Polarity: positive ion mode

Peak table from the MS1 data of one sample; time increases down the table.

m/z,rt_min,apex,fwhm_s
301.076,2.94,2.5e3,37
304.211,2.94,2.1e3,2
307.934,2.94,2.0e3,39
515.954,2.95,3.1e3,3
263.928,2.96,2.2e3,6
272.933,2.96,9.7e3,3
495.001,2.96,2.4e3,2
275.987,2.96,1.9e3,6
323.054,2.97,6.7e3,2
477.019,2.97,4.9e3,2
246.996,2.97,3.2e3,2
448.995,2.97,3.0e3,2
218.974,2.97,2.7e3,3
258.130,2.97,2.6e3,11
564.359,2.97,1.3e4,2
569.314,2.97,5.2e3,2
197.004,2.98,3.2e3,3
274.968,2.98,3.5e3,3
956.882,2.98,3.5e3,3
957.024,2.98,3.0e3,3
837.276,2.98,2.1e3,3
956.740,2.99,4.0e3,4
956.594,2.99,3.3e3,4
271.164,2.99,2.3e3,2
258.979,2.99,2.2e3,24
837.397,2.99,2.2e3,3
459.478,2.99,2.1e3,3
112.978,3.00,9.9e3,120
241.999,3.00,2.7e3,6
956.459,3.00,2.5e3,3
459.228,3.00,1.9e3,2
154.005,3.00,3.2e3,116
265.223,3.01,1.4e4,2
183.185,3.01,3.5e3,2
236.999,3.01,3.1e3,4
216.083,3.01,2.0e3,2
219.899,3.01,2.8e3,9
198.940,3.02,1.4e4,3
318.877,3.02,1.1e4,1
194.153,3.02,9.5e3,131
231.908,3.02,7.7e3,23
280.098,3.02,7.6e3,2
88.023,3.02,7.2e3,1
100.111,3.02,4.2e3,1
216.950,3.02,2.9e3,119
225.196,3.02,2.6e3,1
149.953,3.02,1.9e3,4
184.003,3.02,1.2e4,118
257.979,3.02,9.7e3,10
169.046,3.02,8.0e3,145
90.526,3.02,5.2e3,102
167.549,3.02,3.9e3,120
176.554,3.03,3.7e3,178
299.895,3.03,2.2e3,25
608.384,3.03,7.9e3,2
274.965,3.03,3.9e3,15
613.339,3.03,2.9e3,2
783.851,3.04,3.6e3,3
627.091,3.04,2.2e3,2
652.026,3.04,1.9e3,2
626.841,3.04,2.9e3,2
229.139,3.05,2.0e3,6
129.979,3.05,3.4e3,92
165.046,3.06,4.3e3,85
125.038,3.06,2.4e3,18
236.073,3.06,2.9e3,10
270.205,3.06,2.8e3,2
860.883,3.07,6.9e3,3
870.867,3.07,3.1e3,2
552.296,3.07,1.9e3,3
861.387,3.08,1.5e4,2
689.509,3.08,1.4e4,3
861.135,3.08,1.3e4,2
689.712,3.08,1.1e4,2
688.909,3.08,7.8e3,2
551.895,3.08,7.2e3,2
861.884,3.08,7.2e3,2
551.495,3.08,6.1e3,2
689.909,3.08,5.7e3,2
552.094,3.08,4.4e3,2
862.132,3.08,4.0e3,3
870.622,3.08,2.8e3,2
515.420,3.08,7.0e3,2
236.999,3.08,3.1e3,4
385.901,3.08,2.3e3,99
652.413,3.09,4.5e3,2
229.945,3.09,1.9e3,8
260.925,3.10,2.7e3,38
675.105,3.10,1.2e4,2
843.377,3.10,1.2e4,2
843.627,3.10,1.2e4,2
674.904,3.10,1.1e4,2
675.302,3.10,1.0e4,3
872.381,3.10,7.9e3,3
872.132,3.10,7.7e3,3
675.503,3.10,7.3e3,2
843.126,3.10,6.4e3,2
698.308,3.10,5.9e3,3
698.510,3.10,4.3e3,2
326.067,3.10,3.5e3,2
